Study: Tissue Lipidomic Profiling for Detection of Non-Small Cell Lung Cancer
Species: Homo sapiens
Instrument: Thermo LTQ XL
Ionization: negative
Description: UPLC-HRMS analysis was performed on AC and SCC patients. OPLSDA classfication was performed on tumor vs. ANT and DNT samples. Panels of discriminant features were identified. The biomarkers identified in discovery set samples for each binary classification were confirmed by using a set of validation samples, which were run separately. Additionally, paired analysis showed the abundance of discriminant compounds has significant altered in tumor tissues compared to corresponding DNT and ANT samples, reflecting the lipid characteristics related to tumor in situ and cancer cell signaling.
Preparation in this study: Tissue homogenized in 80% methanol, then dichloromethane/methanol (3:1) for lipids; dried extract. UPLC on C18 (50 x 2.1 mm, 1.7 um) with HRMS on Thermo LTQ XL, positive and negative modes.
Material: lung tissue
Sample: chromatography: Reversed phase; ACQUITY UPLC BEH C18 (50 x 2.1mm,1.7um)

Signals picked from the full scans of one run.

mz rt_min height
222.0486 0.65 2.4e5
319.9760 0.65 2.1e5
163.1115 0.65 2.0e5
152.0339 0.65 2.0e5
452.9225 0.65 1.8e5
528.9574 0.68 4.0e5
323.1060 0.68 4.0e5
138.0181 0.68 3.3e5
845.8849 0.68 3.2e5
350.2462 0.68 3.1e5
393.2276 0.68 2.8e5
543.0426 0.68 2.6e5
475.0550 0.68 2.0e5
422.0594 0.68 1.8e5
297.1522 0.70 4.1e5
333.1348 0.70 3.9e5
222.1124 0.70 3.1e5
414.9648 0.70 2.9e5
112.9885 0.70 2.3e5
323.2221 0.70 2.2e5
239.1280 0.70 1.6e5
503.1607 0.70 1.5e5
309.2064 0.70 1.2e5
300.0478 0.73 3.3e5
596.2615 0.73 3.2e5
612.9562 0.73 2.9e5
447.0617 0.73 2.1e5
156.0763 0.73 1.8e5
518.2450 0.73 1.7e5
335.2221 0.73 1.3e5
845.5133 0.73 1.2e5
155.8726 0.73 1.1e5
133.9980 0.76 4.2e5
311.2221 0.76 4.2e5
207.9983 0.76 3.4e5
429.2999 0.76 2.7e5
315.2532 0.76 1.9e5
313.2377 0.76 1.9e5
285.2062 0.76 1.6e5
464.9615 0.76 1.5e5
256.1910 0.76 1.4e5
383.1754 0.76 1.4e5
216.1343 0.76 1.3e5
544.2660 0.78 4.6e5
158.9771 0.78 4.5e5
247.1695 0.78 3.2e5
687.2747 0.78 2.4e5
289.1147 0.78 1.6e5
289.0323 0.78 1.5e5
714.3780 0.78 1.0e5
530.9530 0.78 9.4e4
249.1488 0.80 4.9e5
481.2562 0.80 3.6e5
441.2516 0.80 3.3e5
520.2667 0.80 2.7e5
512.2981 0.80 2.6e5
485.2781 0.80 2.3e5
155.0640 0.80 2.1e5
506.3322 0.80 1.9e5
202.1185 0.80 1.8e5
241.1800 0.80 1.7e5
271.2272 0.80 1.7e5
469.3135 0.80 1.3e5
662.9507 0.80 1.1e5
498.2615 0.80 1.0e5
145.9981 0.84 5.0e5
136.8616 0.84 3.1e5
540.3501 0.84 1.8e5
575.2594 0.84 1.7e5
253.2165 0.84 1.6e5
146.0232 0.84 1.2e5
345.2427 0.84 9.3e4
302.0509 0.84 8.0e4
538.3138 0.87 5.2e5
170.8318 0.87 3.0e5
172.0240 0.87 2.3e5
496.3039 0.87 2.1e5
621.3029 0.87 2.0e5
486.3425 0.87 1.9e5
172.8288 0.87 1.7e5
552.2717 0.87 1.5e5
592.2643 0.87 1.4e5
612.3294 0.87 1.4e5
574.3202 0.87 1.2e5
460.3272 0.87 1.0e5
578.3005 0.87 9.8e4
370.2589 0.87 8.3e4
142.0494 0.87 6.8e4
168.0230 0.87 6.0e4
515.1337 0.89 4.8e5
297.2427 0.89 3.0e5
554.3023 0.89 2.5e5
450.2615 0.89 2.2e5
349.2045 0.89 2.0e5
678.4181 0.89 1.6e5
534.2904 0.89 1.1e5
433.2353 0.89 1.1e5
344.1931 0.89 1.1e5
365.1644 0.89 1.0e5
801.4031 0.91 5.0e5
723.3871 0.91 3.8e5
437.1180 0.91 3.4e5
477.2452 0.91 3.2e5
778.9408 0.91 2.3e5
441.1116 0.91 2.3e5
533.2872 0.91 2.0e5
168.8348 0.91 1.9e5
632.3165 0.91 1.6e5
504.3084 0.91 1.3e5
488.2855 0.91 1.3e5
639.2750 0.91 1.2e5
293.2114 0.91 1.2e5
174.8276 0.91 9.3e4
329.1823 0.91 8.4e4
614.3459 0.91 8.4e4
435.1022 0.91 6.3e4
362.2363 0.95 4.5e5
496.2667 0.95 4.2e5
665.2908 0.95 1.6e5
600.4028 0.95 1.6e5
437.1001 0.95 1.3e5
160.8406 0.95 1.3e5
284.2223 0.95 1.2e5
367.1615 0.95 1.0e5
512.3184 0.95 9.9e4
388.3424 0.95 8.6e4
724.7725 0.95 8.5e4
647.3191 0.95 7.9e4
131.0697 0.95 7.4e4
479.3365 0.95 7.0e4
337.1421 0.98 2.5e5
559.3034 0.98 2.4e5
676.9519 0.98 2.4e5
630.9463 0.98 1.7e5
243.1957 0.98 1.1e5
164.9927 0.98 6.3e4
255.2321 1.00 4.8e5
444.3320 1.00 3.2e5
347.1707 1.00 3.0e5
370.2953 1.00 2.7e5
333.2196 1.00 2.7e5
269.2115 1.00 2.6e5
489.2589 1.00 2.1e5
577.2748 1.00 2.0e5
144.1014 1.00 1.9e5
590.3455 1.00 1.7e5
580.3410 1.00 1.6e5
365.2687 1.00 1.1e5
283.1097 1.00 1.0e5
369.1960 1.00 1.0e5
188.0915 1.00 1.0e5
301.1654 1.00 1.0e5
109.0391 1.00 7.0e4
130.0395 1.00 6.3e4
643.3379 1.00 5.9e4
115.0384 1.00 5.5e4
425.2569 1.02 4.7e5
586.3069 1.02 4.4e5
470.3474 1.02 3.4e5
295.2270 1.02 3.1e5
502.2944 1.02 2.6e5
664.3238 1.02 2.1e5
544.3070 1.02 9.9e4
327.2532 1.02 8.2e4
612.1468 1.02 7.3e4
443.3481 1.02 6.5e4
469.2829 1.06 2.8e5
460.2822 1.06 2.3e5
624.2907 1.06 2.1e5
585.3036 1.06 1.8e5
616.3603 1.06 1.5e5
535.3028 1.06 1.2e5
669.4655 1.06 9.6e4
121.0391 1.06 5.8e4
215.0198 1.06 5.3e4
231.9991 1.06 5.1e4
584.3558 1.09 5.1e5
417.2403 1.09 2.5e5
532.2967 1.09 2.4e5
506.3237 1.09 2.2e5
391.2246 1.09 2.1e5
1035.6629 1.09 2.0e5
635.3419 1.09 2.0e5
742.9441 1.09 1.8e5
626.3463 1.09 1.4e5
696.9384 1.09 1.4e5
464.2767 1.09 8.8e4
384.2756 1.09 8.2e4
135.0832 1.09 4.9e4
435.2506 1.11 2.3e5
634.3323 1.11 1.5e5
257.2114 1.11 1.5e5
592.3009 1.11 1.4e5
179.0084 1.11 1.1e5
843.4757 1.11 9.2e4
354.2639 1.11 8.9e4
383.3273 1.11 8.6e4
249.9773 1.11 7.6e4
582.3380 1.11 7.6e4
162.0182 1.13 2.9e5
611.1436 1.13 2.9e5
342.2640 1.13 2.1e5
592.3607 1.17 2.1e5
610.3710 1.17 1.2e5
133.0069 1.17 1.1e5
544.3633 1.17 9.3e4
608.3557 1.17 8.8e4
208.0251 1.17 4.8e4
152.0337 1.17 4.8e4
506.2874 1.20 3.1e5
314.2152 1.20 1.6e5
434.2672 1.20 1.5e5
463.2821 1.20 1.4e5
389.2685 1.20 1.4e5
441.2822 1.20 1.3e5
444.2960 1.20 9.7e4
368.3158 1.20 8.1e4
471.2925 1.20 7.5e4
162.0474 1.20 6.5e4
539.2812 1.20 5.7e4
337.2047 1.22 5.1e5
375.2296 1.22 4.4e5
517.3885 1.22 4.0e5
301.2165 1.22 4.0e5
667.3067 1.22 3.3e5
463.3420 1.22 3.1e5
407.2559 1.22 2.8e5
356.2798 1.22 2.5e5
483.3679 1.22 2.0e5
377.2353 1.22 1.9e5
152.9925 1.22 1.8e5
546.2800 1.22 1.6e5
368.2797 1.22 1.3e5
435.3106 1.22 1.2e5
485.3483 1.22 1.1e5
362.2462 1.22 1.1e5
738.7864 1.22 1.1e5
122.0344 1.22 1.0e5
457.3522 1.22 8.7e4
533.3837 1.22 6.9e4
118.9909 1.22 6.3e4
123.0183 1.22 6.3e4
133.0391 1.22 5.3e4
312.2538 1.24 5.0e5
489.3570 1.24 4.5e5
409.2715 1.24 4.4e5
465.3572 1.24 3.9e5
451.3417 1.24 3.8e5
491.3734 1.24 3.8e5
554.3447 1.24 3.6e5
309.1735 1.24 3.1e5
504.3083 1.24 3.0e5
416.3736 1.24 2.7e5
377.2457 1.24 2.3e5
550.3499 1.24 2.1e5
504.2696 1.24 1.8e5
133.0072 1.24 1.8e5
697.3549 1.24 1.2e5
505.2754 1.24 1.2e5
382.2952 1.24 9.6e4
249.1487 1.24 8.9e4
154.0131 1.24 8.8e4
187.0247 1.24 7.1e4
158.0807 1.24 6.9e4
321.0630 1.24 6.9e4
177.0392 1.24 6.1e4
142.0395 1.24 5.6e4
658.3704 1.24 5.6e4
392.2881 1.28 3.0e5
139.0054 1.28 2.9e5
339.2320 1.28 2.4e5
534.3190 1.28 2.0e5
416.2833 1.28 1.9e5
151.0134 1.28 1.5e5
625.3340 1.28 1.4e5
550.3138 1.28 1.3e5
404.2832 1.28 1.2e5
123.9004 1.28 1.0e5
160.0138 1.28 1.0e5
235.9249 1.28 1.0e5
466.3282 1.28 8.3e4
151.9974 1.28 6.3e4
466.3088 1.28 5.5e4
130.0395 1.28 5.2e4
240.0506 1.28 5.1e4
466.2926 1.31 4.5e5
328.2307 1.31 3.0e5
944.9263 1.31 1.5e5
540.3490 1.31 1.1e5
694.4281 1.31 8.3e4
176.9927 1.31 7.1e4
142.0493 1.31 7.0e4
141.0190 1.31 6.8e4
213.0043 1.31 6.7e4
698.9091 1.31 6.3e4
233.0463 1.31 5.5e4
472.3631 1.34 2.5e5
231.0307 1.34 1.8e5
737.7807 1.34 8.3e4
289.0321 1.34 5.9e4
796.9324 1.35 8.8e4
157.0497 1.35 5.7e4
223.0098 1.35 5.7e4
842.9374 1.39 1.5e5
116.0238 1.42 1.3e5
409.2616 1.45 2.4e5
459.2927 1.46 2.9e5
133.0071 1.46 2.9e5
360.2665 1.46 2.5e5
487.3660 1.46 2.3e5
612.3878 1.46 2.3e5
529.3728 1.46 2.1e5
488.3136 1.46 2.0e5
305.2590 1.46 1.8e5
123.0072 1.46 9.9e4
497.3957 1.50 5.1e5
585.3392 1.50 4.2e5
607.4730 1.50 4.1e5
356.2257 1.50 3.8e5
394.2563 1.50 3.7e5
393.3004 1.50 3.6e5
453.2886 1.50 3.5e5
423.1013 1.50 3.3e5
1091.7246 1.50 2.9e5
354.2465 1.50 2.9e5
594.3764 1.50 2.9e5
351.2534 1.50 2.7e5
325.2379 1.50 2.2e5
352.1943 1.50 2.2e5
382.3316 1.50 2.1e5
269.2115 1.50 1.9e5
383.1307 1.50 1.9e5
613.3347 1.50 1.8e5
497.3139 1.50 1.8e5
636.3481 1.50 1.8e5
397.2257 1.50 1.7e5
558.3323 1.50 1.5e5
602.3463 1.50 1.2e5
492.3083 1.50 1.2e5
603.3476 1.50 1.0e5
175.0244 1.50 9.2e4
283.1906 1.50 7.4e4
535.3990 1.53 5.2e5
473.3093 1.53 4.7e5
295.2270 1.53 4.5e5
110.9836 1.53 4.1e5
239.0156 1.53 3.9e5
437.2667 1.53 3.9e5
384.2571 1.53 3.8e5
465.2974 1.53 3.8e5
323.2584 1.53 3.6e5
412.3056 1.53 3.5e5
147.0284 1.53 3.5e5
449.3256 1.53 3.5e5
483.3675 1.53 3.4e5
459.3259 1.53 3.4e5
435.3104 1.53 3.1e5
353.1995 1.53 2.9e5
417.3002 1.53 2.8e5
215.0317 1.53 2.7e5
392.3162 1.53 2.5e5
411.3106 1.53 2.5e5
612.3657 1.53 2.4e5
461.3261 1.53 2.4e5
667.4202 1.53 2.4e5
467.3368 1.53 2.0e5
576.3296 1.53 1.9e5
221.1536 1.53 1.9e5
327.2530 1.53 1.9e5
701.4253 1.53 1.9e5
326.2692 1.53 1.9e5
746.4597 1.53 1.7e5
495.3082 1.53 1.6e5
537.3189 1.53 1.6e5
391.2247 1.53 1.6e5
319.2273 1.53 1.6e5
425.2836 1.53 1.5e5
407.2563 1.53 1.4e5
562.3503 1.53 1.3e5
455.0656 1.53 1.3e5
273.0372 1.53 1.3e5
818.4819 1.53 1.2e5
429.0267 1.53 1.2e5
372.2564 1.53 1.1e5
311.2584 1.53 1.1e5
605.4413 1.53 1.1e5
423.3101 1.53 1.1e5
296.0370 1.53 1.1e5
298.0692 1.53 9.6e4
107.0234 1.53 9.3e4
111.0071 1.53 9.2e4
1003.6723 1.55 5.0e5
311.1681 1.55 4.5e5
447.2957 1.55 4.2e5
283.2632 1.55 3.9e5
511.3979 1.55 3.9e5
418.2774 1.55 3.8e5
309.1737 1.55 3.6e5
405.3001 1.55 3.5e5
352.2848 1.55 3.4e5
